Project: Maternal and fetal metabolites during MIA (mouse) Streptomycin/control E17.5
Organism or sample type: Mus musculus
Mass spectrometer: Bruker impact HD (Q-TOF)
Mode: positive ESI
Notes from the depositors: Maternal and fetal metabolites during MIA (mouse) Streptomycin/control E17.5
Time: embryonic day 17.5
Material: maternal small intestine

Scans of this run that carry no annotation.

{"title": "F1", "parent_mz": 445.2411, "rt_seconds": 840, "productMz": [183.0810, 231.0779, 242.9649, 282.0919, 288.9526, 304.6850, 399.2267, 400.7355, 401.9609, 418.1779, 423.9744, 425.3295, 431.0593, 441.3389, 441.7354, 443.0452, 443.1868, 443.2978, 443.3249, 445.2397], "h": [59, 67, 67, 33, 35, 59, 76, 38, 33, 26, 41, 35, 35, 19, 57, 35, 45, 100, 88, 999]}

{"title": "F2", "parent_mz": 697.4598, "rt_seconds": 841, "productMz": [80.9476, 82.9421, 87.0377, 99.0805, 117.0907, 217.1637, 229.1397, 274.2241, 287.1884, 302.7100, 414.7661, 424.2991, 433.8042, 472.2990, 639.4965, 640.5022, 641.4986, 643.5322, 645.5374, 649.3613, 694.4839, 697.4496], "h": [595, 189, 102, 89, 77, 75, 68, 87, 75, 91, 75, 110, 68, 73, 709, 137, 77, 218, 77, 93, 70, 999]}

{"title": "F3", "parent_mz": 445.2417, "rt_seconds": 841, "productMz": [80.0480, 146.9127, 159.1738, 184.8881, 199.0424, 239.1209, 271.1216, 280.9959, 341.1927, 347.2215, 361.8383, 377.2390, 399.2347, 400.2428, 406.8846, 419.9671, 427.3807, 442.3627, 442.9950, 443.2302, 443.3320, 445.2402], "h": [32, 48, 73, 48, 29, 44, 26, 42, 29, 56, 27, 26, 131, 40, 32, 31, 74, 27, 32, 29, 240, 999]}

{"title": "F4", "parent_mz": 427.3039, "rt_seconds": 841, "productMz": [90.9763, 191.9046, 231.0791, 265.1585, 278.0265, 332.9087, 335.1531, 354.3757, 381.2234, 386.9836, 407.2750, 417.1445, 423.9911, 424.4549, 425.1574, 425.2925, 425.4631, 425.7724, 427.3018], "h": [34, 46, 41, 43, 36, 31, 33, 39, 33, 65, 36, 38, 57, 22, 34, 50, 115, 34, 999]}

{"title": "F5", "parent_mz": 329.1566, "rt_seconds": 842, "productMz": [85.0665, 90.9773, 95.0855, 115.9647, 216.9193, 221.8785, 222.8769, 227.1279, 228.8935, 229.1059, 244.8822, 250.7261, 253.9164, 265.2545, 265.8975, 281.8997, 283.1646, 305.9658, 327.1385, 327.2068, 327.2571, 329.1594], "h": [80, 99, 61, 61, 52, 66, 54, 59, 57, 52, 71, 54, 59, 50, 54, 106, 61, 80, 64, 104, 50, 999]}

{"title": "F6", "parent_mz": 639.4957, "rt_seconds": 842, "productMz": [81.0364, 82.9491, 119.0886, 200.1280, 212.1450, 219.9895, 223.0893, 226.8995, 229.1464, 277.0011, 287.6904, 337.2787, 338.2978, 339.2899, 383.0098, 592.8828, 596.3650, 636.5006, 637.1583, 637.4186, 637.9464, 639.4985], "h": [42, 28, 37, 49, 28, 32, 38, 29, 35, 35, 31, 28, 33, 53, 42, 40, 37, 31, 36, 42, 139, 999]}

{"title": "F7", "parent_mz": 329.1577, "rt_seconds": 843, "productMz": [108.9879, 133.9774, 158.9659, 211.8849, 212.8823, 217.8921, 219.9084, 235.8909, 256.0632, 261.0276, 261.0749, 262.8972, 263.8901, 271.1021, 281.8965, 283.1427, 286.3088, 288.8625, 289.1330, 289.9175, 307.0544, 329.1608], "h": [84, 113, 162, 77, 70, 63, 84, 106, 98, 70, 102, 70, 204, 77, 172, 229, 91, 81, 74, 63, 120, 999]}

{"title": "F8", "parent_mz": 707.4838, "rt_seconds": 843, "productMz": [175.1409, 184.0729, 294.2827, 428.4273, 490.3141, 574.5201, 588.5663, 639.4977, 640.4018, 640.5012, 641.4219, 641.4960, 642.4882, 643.5229, 664.9857, 676.0569, 704.4617, 704.9702, 705.2209, 705.4693, 705.8020, 705.9327], "h": [22, 21, 22, 23, 26, 22, 23, 999, 24, 379, 22, 170, 28, 76, 22, 28, 70, 81, 23, 160, 37, 28]}

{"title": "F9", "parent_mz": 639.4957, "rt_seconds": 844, "productMz": [87.0433, 149.1329, 256.2705, 303.2019, 319.3053, 337.2767, 338.2547, 338.2763, 473.9904, 503.3613, 534.3325, 553.2977, 559.6320, 568.8889, 579.4992, 601.5026, 603.5384, 609.6631, 613.4053, 637.4002, 637.5911, 639.4965], "h": [20, 21, 15, 11, 12, 38, 15, 16, 11, 11, 16, 12, 11, 16, 14, 23, 15, 18, 11, 16, 12, 999]}

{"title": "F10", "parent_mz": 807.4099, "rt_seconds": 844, "productMz": [83.0847, 87.0445, 145.0833, 233.9201, 337.2765, 504.3428, 527.3389, 633.4304, 639.2084, 639.4370, 639.4979, 640.5001, 641.4988, 643.4938, 643.5385, 689.5035, 755.4724, 759.5292, 782.0924, 784.5546, 803.5510, 805.5306], "h": [31, 48, 31, 38, 53, 30, 35, 32, 41, 77, 999, 582, 102, 29, 44, 29, 42, 35, 28, 31, 34, 184]}

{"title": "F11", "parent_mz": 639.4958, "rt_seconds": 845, "productMz": [87.0447, 89.0544, 117.0903, 178.8557, 186.1248, 200.1235, 206.1422, 209.0343, 222.9555, 263.2399, 264.2342, 303.2320, 337.2734, 359.2552, 378.9578, 385.2851, 636.6766, 636.9298, 637.0054, 637.5609, 637.9314, 639.4963], "h": [17, 19, 20, 19, 28, 22, 26, 17, 23, 22, 18, 24, 52, 42, 17, 27, 23, 38, 22, 20, 48, 999]}

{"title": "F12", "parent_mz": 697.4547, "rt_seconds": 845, "productMz": [80.9484, 82.9444, 92.1128, 157.1014, 185.1202, 203.1258, 215.1763, 253.0016, 273.1960, 279.2698, 280.8077, 322.1992, 359.2076, 580.0257, 639.5014, 640.4886, 641.5010, 651.6616, 694.1542, 694.6173, 695.4753, 697.4549], "h": [507, 193, 77, 64, 55, 80, 59, 55, 61, 66, 86, 63, 59, 71, 658, 295, 111, 64, 68, 73, 148, 999]}

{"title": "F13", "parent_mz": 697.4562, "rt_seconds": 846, "productMz": [80.9487, 82.9463, 87.0457, 262.2051, 331.2315, 345.2065, 367.0186, 368.2683, 407.3005, 457.2836, 528.2806, 610.9955, 639.5010, 640.4954, 641.4986, 643.5120, 661.5529, 675.9587, 678.0257, 694.5322, 695.7734, 697.4493], "h": [518, 71, 63, 69, 93, 49, 49, 61, 55, 47, 51, 49, 757, 259, 101, 103, 59, 61, 51, 73, 113, 999]}

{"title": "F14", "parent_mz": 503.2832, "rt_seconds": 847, "productMz": [88.0482, 186.0879, 197.0655, 222.9802, 257.1083, 317.1902, 319.1389, 329.1811, 335.2222, 341.1967, 399.2291, 401.3188, 414.7719, 415.2344, 445.7687, 457.2818, 458.2780, 461.9714, 475.2614, 501.3381, 503.2831], "h": [55, 49, 28, 30, 73, 53, 28, 45, 36, 26, 53, 73, 32, 69, 45, 103, 36, 55, 32, 186, 999]}

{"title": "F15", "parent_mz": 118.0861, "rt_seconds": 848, "productMz": [116.9720, 117.0266, 117.0673, 117.9564, 117.9774, 118.0878, 118.1218], "h": [149, 99, 122, 61, 145, 999, 46]}

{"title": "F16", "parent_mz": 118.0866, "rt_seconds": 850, "productMz": [100.0756, 118.0868], "h": [110, 999]}

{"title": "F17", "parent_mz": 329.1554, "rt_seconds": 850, "productMz": [90.9776, 158.9277, 158.9671, 167.0701, 190.9017, 194.8670, 221.8746, 235.8989, 254.9063, 262.8498, 263.8825, 266.7595, 281.8410, 281.8875, 284.1528, 285.0738, 285.0923, 293.2002, 300.9460, 306.0298, 327.2500, 329.1578], "h": [49, 53, 79, 62, 51, 46, 42, 58, 67, 95, 102, 44, 60, 86, 74, 53, 58, 53, 51, 72, 46, 999]}

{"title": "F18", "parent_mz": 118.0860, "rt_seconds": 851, "productMz": [97.0117, 118.0863], "h": [132, 999]}

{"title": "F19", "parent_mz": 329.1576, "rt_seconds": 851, "productMz": [76.9325, 80.9483, 90.9787, 125.0493, 131.0854, 135.0013, 158.9665, 159.0618, 189.1418, 217.8833, 240.8755, 257.9002, 271.9265, 280.9190, 281.9044, 283.1202, 283.1476, 286.8118, 326.9745, 327.2403, 327.2701, 329.1581], "h": [49, 71, 76, 53, 65, 39, 116, 39, 49, 69, 43, 57, 51, 43, 108, 47, 165, 49, 59, 47, 65, 999]}

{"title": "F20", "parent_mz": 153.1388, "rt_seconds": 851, "productMz": [124.0885, 153.1389], "h": [97, 999]}

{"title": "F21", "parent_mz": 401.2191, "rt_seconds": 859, "productMz": [142.0765, 147.1112, 173.0174, 248.0629, 264.1010, 266.1011, 276.1025, 299.1779, 345.0396, 345.1625, 352.6837, 353.1776, 353.6796, 354.2691, 360.1866, 378.9791, 389.7100, 390.2079, 390.7071, 396.2203, 399.2366, 399.3170], "h": [87, 95, 76, 95, 174, 82, 82, 97, 89, 84, 999, 258, 116, 84, 97, 97, 302, 221, 197, 84, 415, 352]}

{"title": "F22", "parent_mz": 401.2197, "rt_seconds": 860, "productMz": [190.9083, 219.0602, 256.0302, 263.0318, 264.1015, 270.9892, 272.1221, 291.0236, 325.0948, 329.0331, 338.7203, 352.6774, 353.1772, 353.6816, 354.1495, 354.1807, 360.1940, 362.1899, 389.7058, 390.7063, 399.2314, 401.2167], "h": [111, 100, 93, 97, 175, 136, 122, 140, 111, 107, 125, 999, 473, 451, 115, 240, 200, 115, 319, 104, 455, 150]}

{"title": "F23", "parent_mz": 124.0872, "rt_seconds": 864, "productMz": [84.0542, 124.0871], "h": [12, 999]}

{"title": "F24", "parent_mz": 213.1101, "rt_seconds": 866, "productMz": [80.9386, 116.9829, 130.0878, 131.8864, 157.0003, 211.0612, 213.1113], "h": [102, 80, 432, 47, 65, 91, 999]}

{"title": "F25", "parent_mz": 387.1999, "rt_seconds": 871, "productMz": [80.9473, 82.9294, 117.9633, 140.9577, 144.9841, 151.0077, 158.9570, 184.8768, 184.8956, 216.9278, 218.9227, 220.9566, 252.8717, 255.1770, 257.0385, 271.1177, 341.1950, 348.0748, 363.8694, 385.2525, 385.2955, 387.2006], "h": [88, 64, 59, 51, 56, 80, 45, 109, 88, 123, 109, 67, 43, 51, 56, 56, 130, 48, 51, 533, 248, 999]}

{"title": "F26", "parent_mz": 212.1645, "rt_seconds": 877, "productMz": [130.0854, 131.0889, 152.0624, 152.1490, 170.1882, 171.1894, 195.1096, 212.1628], "h": [869, 40, 45, 62, 90, 45, 50, 999]}

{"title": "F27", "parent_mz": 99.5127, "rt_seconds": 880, "productMz": [88.0037, 89.0029, 92.9504, 93.9549, 97.0107, 98.0083], "h": [183, 99, 67, 74, 999, 295]}

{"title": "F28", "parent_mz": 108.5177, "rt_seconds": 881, "productMz": [87.0033, 87.9987, 96.0106, 97.0123, 98.0127, 100.0113, 105.0145, 105.0412, 106.0161], "h": [982, 112, 485, 531, 999, 133, 95, 100, 564]}

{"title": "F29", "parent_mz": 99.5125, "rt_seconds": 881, "productMz": [76.9331, 79.0001, 84.9885, 87.8721, 88.0045, 89.0037, 90.9493, 92.8898, 94.9426, 96.0074, 97.0100, 98.0074], "h": [26, 23, 25, 31, 373, 85, 22, 30, 21, 44, 999, 152]}

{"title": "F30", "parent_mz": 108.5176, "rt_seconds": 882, "productMz": [87.0053, 88.0216, 95.0114, 96.0099, 97.0101, 98.0144, 99.0122, 100.0140, 101.0108, 105.0156, 106.0154], "h": [999, 44, 253, 854, 282, 730, 125, 37, 78, 171, 39]}
